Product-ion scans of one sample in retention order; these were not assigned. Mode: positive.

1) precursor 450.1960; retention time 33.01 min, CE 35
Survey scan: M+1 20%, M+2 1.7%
[145.0588] 99; [162.9206] 35; [204.9614] 18; [217.0712] 89; [234.9601] 100; [236.0131] 18; [246.9889] 16; [252.7826] 52; [258.9288] 30; [265.1097] 26; [295.1030] 42; [300.9794] 60; [432.4545] 23; [433.1648] 34

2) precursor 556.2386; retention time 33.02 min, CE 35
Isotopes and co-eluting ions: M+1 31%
[308.2103] 11; [323.2749] 14; [341.2440] 69; [358.7689] 20; [393.9471] 14; [407.2053] 9; [424.1049] 15; [425.2468] 9; [473.9040] 12; [474.7659] 8; [500.3657] 12; [513.3918] 13; [537.5027] 42; [538.2380] 100

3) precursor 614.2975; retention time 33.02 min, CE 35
[272.1862] 27; [367.3524] 51; [368.1899] 33; [447.1814] 40; [452.7732] 40; [463.5597] 27; [465.2732] 46; [482.5330] 32; [539.2979] 32; [568.0709] 36; [582.4656] 72; [595.2143] 54; [596.0065] 100; [605.3974] 58

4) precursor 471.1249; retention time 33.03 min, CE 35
[261.2078] 19; [262.2718] 49; [267.1402] 18; [337.1923] 24; [339.1927] 96; [339.9818] 27; [342.1178] 19; [348.3637] 30; [368.3685] 41; [399.1475] 17; [434.1388] 25; [452.3874] 100; [453.3168] 72; [454.3036] 17

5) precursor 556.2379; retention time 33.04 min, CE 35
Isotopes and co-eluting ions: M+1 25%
[204.9480] 9; [235.1841] 9; [272.1338] 12; [339.0869] 8; [341.2411] 100; [423.1712] 12; [489.4218] 10; [494.2130] 20; [510.4390] 11; [518.8525] 9; [537.4730] 28; [538.2983] 90; [542.4337] 19; [546.9459] 8

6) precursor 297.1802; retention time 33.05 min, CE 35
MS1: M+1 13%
[110.0941] 4; [168.0607] 33; [222.1310] 5; [239.1218] 100; [279.0829] 7; [280.1537] 7

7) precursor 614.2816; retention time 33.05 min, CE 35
[261.2052] 11; [367.3612] 100; [405.8564] 14; [437.2213] 24; [451.4827] 22; [485.4245] 10; [498.3197] 40; [507.8575] 17; [529.4752] 19; [534.1759] 25; [538.8011] 10; [595.8073] 72; [596.5434] 13; [597.3453] 10

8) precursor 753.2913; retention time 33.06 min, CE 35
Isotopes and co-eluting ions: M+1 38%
[404.9965] 13; [410.9951] 18; [485.5393] 18; [507.3600] 12; [514.9062] 22; [573.2877] 18; [591.0756] 100; [620.9525] 19; [672.6820] 14; [693.1166] 14; [721.9308] 23; [722.8795] 15; [734.9235] 18; [735.5461] 32

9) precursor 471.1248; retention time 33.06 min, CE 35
[260.2635] 24; [261.2995] 59; [262.1674] 92; [308.1980] 24; [309.2503] 38; [337.2061] 26; [339.0084] 100; [368.3170] 30; [389.7625] 37; [424.3257] 28; [427.2956] 27; [434.2325] 37; [452.4919] 96; [453.2320] 87

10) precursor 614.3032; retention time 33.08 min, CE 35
[259.1209] 47; [367.3265] 52; [397.1513] 30; [439.3939] 40; [451.2927] 100; [452.2462] 69; [498.5309] 53; [559.6492] 67; [570.4343] 68; [578.4715] 34; [595.4329] 30; [596.3864] 68; [597.5914] 36; [605.8483] 49

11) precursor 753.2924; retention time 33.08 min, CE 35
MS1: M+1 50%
[381.1302] 13; [419.4420] 14; [490.2848] 22; [579.4250] 17; [583.6257] 18; [591.0428] 100; [623.6712] 26; [650.7354] 21; [658.6745] 16; [661.1895] 20; [699.3226] 20; [717.6474] 29; [726.4670] 30; [735.9167] 14

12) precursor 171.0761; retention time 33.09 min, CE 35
[72.0555] 5; [89.0205] 62; [109.0279] 10; [111.1251] 4; [124.9834] 8; [129.9010] 100; [134.9346] 6; [143.0574] 13; [153.0432] 32; [154.1059] 6

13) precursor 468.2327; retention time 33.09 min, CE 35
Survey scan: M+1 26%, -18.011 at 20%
[260.1295] 100; [347.2303] 11; [422.3086] 16

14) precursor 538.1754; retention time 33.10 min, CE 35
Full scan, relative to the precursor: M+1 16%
[237.0464] 66; [273.0920] 26; [293.0941] 28; [312.2649] 28; [334.3438] 46; [341.2980] 22; [352.8932] 37; [376.3126] 33; [473.9034] 32; [477.6772] 23; [494.5345] 32; [495.1854] 39; [519.3150] 31; [520.4132] 100

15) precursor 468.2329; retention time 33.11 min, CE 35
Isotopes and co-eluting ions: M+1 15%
[260.1503] 100; [347.2172] 8; [422.2003] 17

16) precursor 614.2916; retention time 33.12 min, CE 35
[308.9568] 16; [367.4204] 40; [406.2965] 15; [452.1398] 19; [486.1131] 15; [506.2795] 19; [523.8691] 23; [533.4778] 14; [550.1454] 14; [570.2939] 37; [575.7692] 45; [596.3516] 100; [604.8923] 33; [605.6604] 14

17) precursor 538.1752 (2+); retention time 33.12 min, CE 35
[237.0882] 27; [312.4325] 26; [345.2088] 23; [352.8453] 30; [358.7629] 28; [363.2346] 24; [376.2053] 58; [388.8865] 24; [409.2272] 27; [462.0902] 33; [473.5323] 38; [492.5177] 25; [502.2764] 34; [520.4338] 100

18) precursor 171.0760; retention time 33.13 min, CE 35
[72.0624] 11; [89.0295] 57; [109.0807] 11; [112.9820] 5; [125.0428] 7; [128.8874] 4; [129.9419] 100; [135.0550] 12; [143.0157] 12; [153.0845] 52; [153.9760] 6

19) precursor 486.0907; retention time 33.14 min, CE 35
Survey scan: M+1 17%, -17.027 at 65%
[266.0432] 16; [317.1748] 100; [318.1577] 13; [323.1785] 5; [352.8721] 9; [354.1013] 11; [406.0831] 66; [432.9829] 6; [467.2959] 6; [468.2961] 6

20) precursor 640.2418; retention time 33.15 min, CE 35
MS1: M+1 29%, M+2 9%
[308.1405] 23; [331.0992] 18; [444.8148] 63; [460.3257] 25; [478.2186] 72; [485.7368] 20; [490.0887] 36; [490.9562] 100; [596.7018] 69; [615.4089] 19; [616.2756] 40; [621.3480] 69; [622.2925] 53; [632.6973] 19

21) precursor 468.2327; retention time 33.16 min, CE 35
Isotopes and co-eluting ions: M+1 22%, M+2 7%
[260.1230] 100; [261.1931] 33; [422.2247] 15; [423.3132] 8

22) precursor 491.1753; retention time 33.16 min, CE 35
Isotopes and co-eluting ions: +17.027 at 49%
[299.3333] 26; [343.2486] 23; [358.2675] 22; [362.3565] 15; [411.2173] 93; [426.7834] 17; [431.0486] 26; [445.3020] 25; [447.2801] 100; [469.2664] 29; [472.4021] 56; [473.2612] 82; [480.0541] 40; [481.8354] 19

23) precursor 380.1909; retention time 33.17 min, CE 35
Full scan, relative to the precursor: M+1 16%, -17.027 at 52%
[112.0972] 9; [125.0310] 40; [129.1587] 20; [200.9579] 100; [216.2173] 19; [217.1048] 14; [286.1549] 18; [287.1950] 10; [305.1760] 87; [306.1348] 21; [336.1816] 10; [361.2998] 54; [370.3909] 9; [371.0537] 16

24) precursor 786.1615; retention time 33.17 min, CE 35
[348.1439] 100; [397.3333] 9; [439.2707] 82; [535.3632] 9; [541.4371] 6; [624.3819] 20; [663.8779] 13; [725.5219] 8; [741.7160] 8; [742.5340] 9; [746.8550] 6; [750.6119] 12; [763.4265] 22; [767.3249] 17

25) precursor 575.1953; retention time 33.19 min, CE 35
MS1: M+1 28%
[163.0351] 21; [201.2149] 14; [219.1660] 12; [237.0491] 100; [299.2422] 7; [325.3331] 13; [394.8462] 13; [431.4401] 9; [455.9350] 7; [459.2028] 14; [506.9249] 8; [512.3830] 7; [556.4716] 20; [557.2539] 25

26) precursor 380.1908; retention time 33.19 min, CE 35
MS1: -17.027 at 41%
[125.0348] 27; [129.1089] 8; [200.9051] 70; [216.1039] 10; [217.0525] 6; [247.0178] 8; [287.2508] 10; [305.2492] 56; [306.2646] 11; [334.0748] 6; [361.2892] 31; [362.2513] 100; [362.9685] 46; [371.2762] 7

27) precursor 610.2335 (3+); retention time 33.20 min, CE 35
[188.0112] 30; [308.1788] 44; [355.2360] 37; [447.1370] 36; [478.2230] 40; [521.3860] 38; [547.3000] 51; [574.0554] 29; [575.0809] 100; [592.3065] 74; [696.0527] 49; [708.5161] 28; [726.8052] 29; [806.6757] 29

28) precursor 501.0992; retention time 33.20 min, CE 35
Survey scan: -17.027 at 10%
[197.0770] 5; [234.2046] 27; [305.3269] 100; [333.0413] 6; [339.1071] 9; [439.1908] 5; [457.4372] 41; [464.2558] 11; [482.2622] 32; [483.4456] 15

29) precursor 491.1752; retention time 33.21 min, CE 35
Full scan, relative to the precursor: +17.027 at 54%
[230.1115] 10; [260.8994] 11; [317.2085] 15; [360.3038] 13; [376.3478] 36; [407.8073] 19; [411.3985] 27; [431.2541] 9; [446.2879] 27; [455.3820] 10; [470.1585] 10; [472.2697] 23; [473.2516] 100; [474.2216] 14

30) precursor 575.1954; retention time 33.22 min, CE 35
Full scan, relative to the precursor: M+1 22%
[163.1563] 8; [201.1862] 5; [219.1984] 6; [237.1134] 100; [399.2580] 4; [530.5168] 5; [531.2864] 5; [556.7172] 11; [557.4160] 7; [565.7620] 4

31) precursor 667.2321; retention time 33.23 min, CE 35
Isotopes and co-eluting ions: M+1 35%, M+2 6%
[188.0003] 17; [204.9993] 100; [337.0962] 5; [550.5033] 4; [648.4641] 13; [649.4224] 8

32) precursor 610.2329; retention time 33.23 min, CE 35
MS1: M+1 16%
[205.2256] 46; [237.0632] 58; [411.7578] 22; [447.4827] 24; [477.2830] 23; [522.1675] 33; [564.0862] 22; [573.3749] 30; [574.2395] 25; [575.1862] 100; [590.6702] 23; [591.3571] 79; [592.4157] 48; [600.8132] 48

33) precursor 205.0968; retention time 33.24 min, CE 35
[188.0285] 100

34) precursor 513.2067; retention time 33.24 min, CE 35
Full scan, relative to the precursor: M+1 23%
[187.9992] 54; [205.0448] 100; [351.2649] 5; [426.3692] 5; [439.3337] 4; [469.2243] 4; [477.3652] 6; [494.8950] 21

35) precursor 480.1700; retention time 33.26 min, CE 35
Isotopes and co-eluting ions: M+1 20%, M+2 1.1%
[169.0999] 21; [188.2364] 15; [205.0753] 53; [276.1191] 67; [282.9968] 9; [295.0267] 12; [300.0512] 8; [300.9400] 18; [330.8544] 31; [350.3315] 14; [351.1971] 9; [394.8467] 17; [462.1022] 59; [462.7170] 100

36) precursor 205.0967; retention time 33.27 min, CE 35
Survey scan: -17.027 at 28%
[188.0363] 100

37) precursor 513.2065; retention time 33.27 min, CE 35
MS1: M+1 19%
[146.0588] 4; [188.1263] 50; [205.1010] 100; [477.1824] 5; [495.0666] 19

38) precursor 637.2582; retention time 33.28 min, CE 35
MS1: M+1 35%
[187.9955] 42; [205.0756] 100; [521.0256] 4; [618.3699] 6; [619.4318] 5

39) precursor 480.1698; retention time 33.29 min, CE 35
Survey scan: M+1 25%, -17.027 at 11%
[169.0779] 16; [188.1101] 15; [205.0916] 68; [258.8165] 12; [276.1452] 60; [294.8978] 23; [300.2938] 15; [300.9703] 18; [330.2849] 14; [330.8904] 17; [350.2468] 10; [461.5558] 20; [462.5034] 100; [463.2938] 16

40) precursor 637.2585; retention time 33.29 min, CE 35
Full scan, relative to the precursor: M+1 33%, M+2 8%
[187.9815] 39; [205.0275] 100; [618.5417] 5; [619.2972] 4

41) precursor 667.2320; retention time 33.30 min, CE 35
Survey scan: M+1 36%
[188.1461] 22; [189.0946] 7; [205.0972] 100; [206.0551] 35; [337.3290] 9; [499.2931] 8; [539.3058] 5; [619.1161] 5; [629.9276] 8; [639.7395] 7; [649.2352] 11; [650.0748] 11

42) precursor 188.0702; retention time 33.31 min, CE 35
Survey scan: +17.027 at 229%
[144.0866] 11; [145.9980] 100

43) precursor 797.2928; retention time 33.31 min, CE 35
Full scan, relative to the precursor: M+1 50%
[234.9951] 5; [237.0751] 64; [374.2414] 7; [486.8157] 6; [575.1974] 100; [603.5538] 5; [623.1482] 5; [635.3492] 5; [672.9280] 5; [692.8723] 8; [752.7812] 5; [753.7688] 5; [779.1015] 10; [787.8334] 11

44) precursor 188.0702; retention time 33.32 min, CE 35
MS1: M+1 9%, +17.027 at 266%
[144.0320] 10; [146.0028] 100

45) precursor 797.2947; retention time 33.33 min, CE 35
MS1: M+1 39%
[237.0682] 41; [489.3734] 8; [543.1898] 10; [574.5482] 12; [575.2567] 100; [677.7257] 13; [715.7819] 11; [730.4509] 5; [751.2858] 8; [761.4144] 7; [779.0112] 16; [781.8863] 7; [784.0598] 10; [786.0095] 6

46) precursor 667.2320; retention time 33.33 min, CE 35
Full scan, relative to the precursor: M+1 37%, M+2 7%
[188.1243] 10; [189.0648] 8; [205.0241] 100; [206.1183] 22; [330.8604] 6; [499.1307] 5; [626.7133] 7; [630.1352] 8; [636.8248] 6; [656.7679] 10

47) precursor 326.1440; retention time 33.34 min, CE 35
[230.9531] 23; [249.1426] 10; [268.2547] 13; [269.2254] 47; [270.2045] 7; [273.0960] 17; [290.3348] 16; [291.0779] 100

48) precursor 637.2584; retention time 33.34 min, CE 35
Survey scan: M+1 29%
[188.1073] 41; [205.0079] 100; [206.1149] 9

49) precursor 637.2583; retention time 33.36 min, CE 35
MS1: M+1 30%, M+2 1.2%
[188.0966] 44; [205.0498] 100; [206.1199] 7

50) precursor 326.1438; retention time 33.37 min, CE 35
[230.9656] 23; [249.0256] 11; [268.2434] 18; [269.2089] 68; [270.2030] 13; [272.9658] 16; [290.8796] 100; [308.1336] 6

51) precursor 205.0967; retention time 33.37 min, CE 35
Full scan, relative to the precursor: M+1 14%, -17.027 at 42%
[188.9797] 100

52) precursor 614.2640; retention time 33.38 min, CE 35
[302.0966] 28; [341.3718] 100; [393.1663] 29; [394.0514] 63; [406.1553] 33; [438.0917] 59; [439.2362] 26; [473.1623] 36; [481.6750] 31; [528.2531] 28; [569.5452] 24; [595.6769] 66; [596.3216] 83; [604.5913] 74

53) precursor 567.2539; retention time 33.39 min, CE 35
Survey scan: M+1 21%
[188.0306] 53; [205.1091] 100

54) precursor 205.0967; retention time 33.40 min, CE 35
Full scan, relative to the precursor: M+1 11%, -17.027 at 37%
[188.1766] 5; [189.0317] 100

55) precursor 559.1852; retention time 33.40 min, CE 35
[205.1573] 37; [206.1819] 27; [355.3950] 27; [413.3779] 17; [427.1484] 43; [428.4553] 32; [457.2629] 18; [499.4401] 25; [528.4955] 38; [529.3536] 20; [536.5460] 18; [540.2957] 41; [541.2915] 100; [549.7495] 50

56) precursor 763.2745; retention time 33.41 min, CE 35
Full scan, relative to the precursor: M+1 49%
[230.9183] 48; [347.2550] 66; [388.9590] 56; [407.2085] 73; [425.0466] 53; [499.2616] 65; [535.4911] 37; [601.2280] 42; [616.4628] 53; [704.4833] 48; [706.4776] 64; [720.0785] 62; [743.0759] 100; [744.5122] 74

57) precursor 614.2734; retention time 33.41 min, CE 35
[205.9927] 16; [244.0493] 18; [341.3670] 76; [393.2807] 27; [394.1620] 49; [406.3489] 19; [410.2913] 23; [439.3335] 22; [447.7943] 26; [451.9531] 32; [458.3959] 33; [497.2534] 19; [595.8398] 100; [596.5703] 41

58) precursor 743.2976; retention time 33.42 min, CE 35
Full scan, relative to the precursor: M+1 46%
[328.9958] 11; [347.2958] 27; [409.3448] 10; [455.3148] 9; [478.3241] 9; [527.3690] 13; [528.6015] 9; [581.6393] 45; [587.4925] 9; [676.1276] 35; [683.7630] 11; [694.0743] 9; [714.4009] 9; [725.1986] 100

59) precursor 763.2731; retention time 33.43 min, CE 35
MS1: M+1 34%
[341.2045] 33; [364.8544] 100; [453.3837] 43; [540.4484] 37; [558.2498] 93; [559.3561] 72; [586.7075] 30; [612.9358] 36; [631.2869] 41; [634.1683] 50; [647.4156] 43; [653.5858] 34; [676.6277] 64; [745.3714] 33

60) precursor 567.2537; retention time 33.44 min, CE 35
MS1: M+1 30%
[188.0859] 42; [189.1042] 20; [205.0361] 100; [206.0983] 41

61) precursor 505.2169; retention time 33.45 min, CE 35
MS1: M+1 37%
[188.1110] 23; [205.1135] 100; [243.2296] 18; [245.0466] 9; [325.1198] 20; [356.0611] 22; [374.3483] 17; [376.2230] 14; [423.4223] 9; [459.2507] 15; [469.3775] 9; [482.1325] 10; [486.7819] 13; [487.3824] 60

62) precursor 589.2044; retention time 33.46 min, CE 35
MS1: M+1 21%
[188.0416] 56; [205.1191] 100; [459.2930] 7; [570.2390] 8; [571.4162] 8

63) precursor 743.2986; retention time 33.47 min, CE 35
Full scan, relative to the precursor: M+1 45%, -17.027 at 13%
[447.8704] 28; [483.5836] 15; [561.3910] 19; [581.3860] 100; [595.3157] 25; [596.2505] 17; [611.5072] 26; [614.5209] 27; [681.9604] 14; [691.3395] 25; [708.1588] 15; [724.7119] 79; [725.5193] 52; [726.4490] 22

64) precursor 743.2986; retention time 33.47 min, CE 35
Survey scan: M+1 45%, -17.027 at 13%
[254.1951] 14; [377.7415] 14; [495.2001] 12; [531.3448] 14; [557.4036] 16; [568.2786] 17; [581.8566] 12; [583.1119] 32; [588.7710] 25; [612.7725] 29; [632.5770] 22; [646.8985] 19; [726.4679] 18; [727.4564] 100

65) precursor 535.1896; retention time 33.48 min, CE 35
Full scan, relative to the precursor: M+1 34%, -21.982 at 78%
[188.0844] 43; [205.1338] 100; [309.2748] 5; [373.2707] 24; [394.4161] 5; [396.3521] 9; [403.2817] 4; [405.4317] 8; [412.4424] 5; [419.4807] 6; [430.2217] 12; [499.3220] 14; [516.6932] 25; [517.4957] 5

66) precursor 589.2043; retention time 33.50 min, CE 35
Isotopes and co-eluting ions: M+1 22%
[188.0756] 47; [205.0239] 100; [459.2966] 4; [570.4205] 7

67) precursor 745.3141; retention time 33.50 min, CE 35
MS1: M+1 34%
[378.9590] 10; [440.9932] 8; [458.3247] 15; [502.5596] 15; [530.5709] 20; [582.3192] 38; [583.4742] 28; [597.2940] 14; [616.0416] 14; [691.4830] 8; [708.0103] 10; [725.7600] 18; [727.1534] 100; [727.9728] 12

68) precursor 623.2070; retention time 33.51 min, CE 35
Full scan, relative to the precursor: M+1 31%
[188.0869] 58; [205.0631] 100; [216.1053] 8; [234.1136] 5; [280.0525] 55; [281.1678] 6; [460.2029] 5; [604.4245] 7; [605.3276] 5

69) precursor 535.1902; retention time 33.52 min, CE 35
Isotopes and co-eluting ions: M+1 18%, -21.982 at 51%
[188.0192] 46; [205.1671] 100; [373.1535] 32; [378.3987] 11; [396.2827] 22; [403.2731] 11; [426.1020] 24; [430.2946] 23; [454.6749] 11; [487.6553] 16; [499.3047] 13; [516.4890] 18; [517.2490] 32; [526.4081] 13

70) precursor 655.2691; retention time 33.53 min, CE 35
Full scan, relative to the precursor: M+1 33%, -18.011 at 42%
[188.0889] 40; [205.1167] 100; [277.1041] 5; [379.0286] 6; [397.1228] 21; [415.0753] 14; [450.1805] 5; [636.5380] 6; [637.4166] 5

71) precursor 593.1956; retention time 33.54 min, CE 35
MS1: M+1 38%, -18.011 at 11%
[188.0303] 51; [205.1062] 100; [430.3299] 5; [574.6312] 4; [575.4651] 5

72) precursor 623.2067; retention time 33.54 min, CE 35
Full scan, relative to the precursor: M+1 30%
[188.0315] 62; [205.0805] 100; [215.9961] 6; [234.0820] 4; [280.0013] 42; [281.1308] 6; [383.0687] 4; [418.9467] 5; [460.1445] 5; [604.2889] 7

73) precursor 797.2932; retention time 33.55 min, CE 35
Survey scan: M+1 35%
[237.1387] 85; [237.9976] 21; [375.2241] 13; [399.1139] 17; [400.3723] 10; [550.4612] 9; [575.2317] 98; [576.1361] 100; [587.4348] 9; [622.2484] 10; [668.4517] 18; [753.4321] 16; [754.1660] 23; [779.9166] 14

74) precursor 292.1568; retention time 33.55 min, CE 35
[106.9812] 9; [109.0698] 7; [122.0310] 26; [123.0996] 4; [135.0308] 39; [153.0545] 37; [171.0517] 100; [203.0742] 25; [274.1416] 38; [275.1915] 12

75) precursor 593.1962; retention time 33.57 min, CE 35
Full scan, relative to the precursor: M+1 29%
[188.1108] 46; [205.0294] 100

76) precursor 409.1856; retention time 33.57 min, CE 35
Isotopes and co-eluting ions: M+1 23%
[188.0085] 32; [205.0966] 100; [363.0840] 11; [391.1799] 9

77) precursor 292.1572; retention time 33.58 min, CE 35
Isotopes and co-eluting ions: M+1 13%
[107.0767] 9; [109.1074] 8; [121.9506] 26; [123.1368] 5; [135.1211] 37; [153.0624] 33; [171.0305] 100; [203.0407] 24; [274.1381] 42; [275.1161] 12

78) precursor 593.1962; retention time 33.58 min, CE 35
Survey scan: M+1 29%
[188.0160] 51; [189.0032] 7; [205.0303] 100; [206.1207] 13

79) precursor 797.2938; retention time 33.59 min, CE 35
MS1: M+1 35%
[237.1472] 72; [400.3357] 7; [413.1525] 15; [480.2221] 8; [567.4414] 6; [575.0908] 94; [576.2274] 100; [603.5162] 8; [660.3323] 7; [665.2010] 8; [695.5206] 9; [779.1109] 12; [780.0577] 24; [783.2202] 12

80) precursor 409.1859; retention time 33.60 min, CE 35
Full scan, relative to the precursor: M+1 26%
[188.0418] 31; [205.0559] 100; [363.1159] 6; [391.1885] 7

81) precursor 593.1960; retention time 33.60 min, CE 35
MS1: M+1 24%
[188.0113] 52; [205.0220] 100; [206.1583] 7

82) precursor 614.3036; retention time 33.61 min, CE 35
[205.1981] 76; [365.2095] 48; [408.0363] 29; [438.0084] 39; [455.7129] 29; [493.1597] 28; [525.4141] 32; [569.6773] 69; [578.3618] 49; [583.9357] 69; [593.0989] 53; [595.4453] 100; [596.3439] 40; [604.5490] 34

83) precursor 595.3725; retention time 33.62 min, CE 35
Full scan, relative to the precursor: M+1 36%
[188.0281] 53; [189.1566] 17; [190.2015] 6; [205.1226] 100; [206.0395] 28; [207.0541] 11; [391.2171] 12; [529.2153] 9; [550.1725] 5; [559.1980] 4; [572.7397] 4; [577.2664] 8; [584.0485] 6; [585.8238] 7

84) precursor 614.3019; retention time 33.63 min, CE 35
[188.0983] 49; [205.9635] 18; [340.9585] 24; [414.2784] 21; [427.5119] 18; [439.4521] 32; [484.7101] 23; [506.1735] 33; [570.3203] 64; [577.1767] 34; [578.5307] 32; [583.6096] 20; [595.1262] 84; [596.3493] 100

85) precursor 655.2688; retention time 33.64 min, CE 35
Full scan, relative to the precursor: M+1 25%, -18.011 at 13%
[188.0988] 39; [205.0203] 100; [206.1345] 7; [248.9666] 4; [397.0765] 20; [415.0735] 15

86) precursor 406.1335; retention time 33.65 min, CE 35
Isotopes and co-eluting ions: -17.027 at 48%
[133.0288] 4; [165.0965] 36; [188.9984] 38; [207.0991] 92; [230.9360] 28; [248.0461] 12; [249.0712] 78; [265.9994] 14; [317.1702] 8; [335.0721] 17; [353.0171] 100; [361.2695] 5; [388.2699] 13; [389.0843] 9

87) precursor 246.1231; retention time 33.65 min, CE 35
[199.9729] 100; [202.0966] 19; [203.1225] 16; [205.0784] 35; [213.8780] 8; [215.1234] 10; [217.8705] 27; [219.0011] 11; [223.1954] 27; [223.9233] 16; [228.1917] 82; [229.0594] 13; [232.0580] 21; [237.1264] 17

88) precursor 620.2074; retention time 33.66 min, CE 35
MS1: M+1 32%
[205.0806] 9; [235.9896] 7; [254.1117] 100; [415.3616] 7

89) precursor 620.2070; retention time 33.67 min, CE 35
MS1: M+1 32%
[205.1418] 6; [236.0190] 8; [254.0229] 100; [415.4249] 6

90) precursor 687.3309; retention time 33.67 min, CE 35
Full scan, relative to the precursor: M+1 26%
[205.1035] 100; [206.0753] 19; [249.1313] 22; [285.0879] 25; [350.9432] 38; [464.6810] 21; [482.6568] 96; [483.4111] 33; [525.3257] 21; [626.4235] 19; [652.7086] 83; [669.0267] 84; [669.6673] 58; [670.4118] 22

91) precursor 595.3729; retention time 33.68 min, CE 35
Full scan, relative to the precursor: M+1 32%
[188.1284] 50; [189.0291] 20; [190.1138] 15; [205.0974] 100; [206.1535] 37; [207.0967] 18; [391.1548] 13; [457.3397] 18; [499.4803] 6; [529.2921] 9; [559.2509] 14; [569.7853] 12; [577.1927] 40; [578.0286] 7

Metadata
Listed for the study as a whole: Petroselinum crispum, blank sample
Acquired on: LTQ-FT (Thermo Fisher Scientific)
Sample: cultivar: Paramount; tissue: root; organism: Petroselinum crispum
Project: LC-MS analysis of parsley
Repository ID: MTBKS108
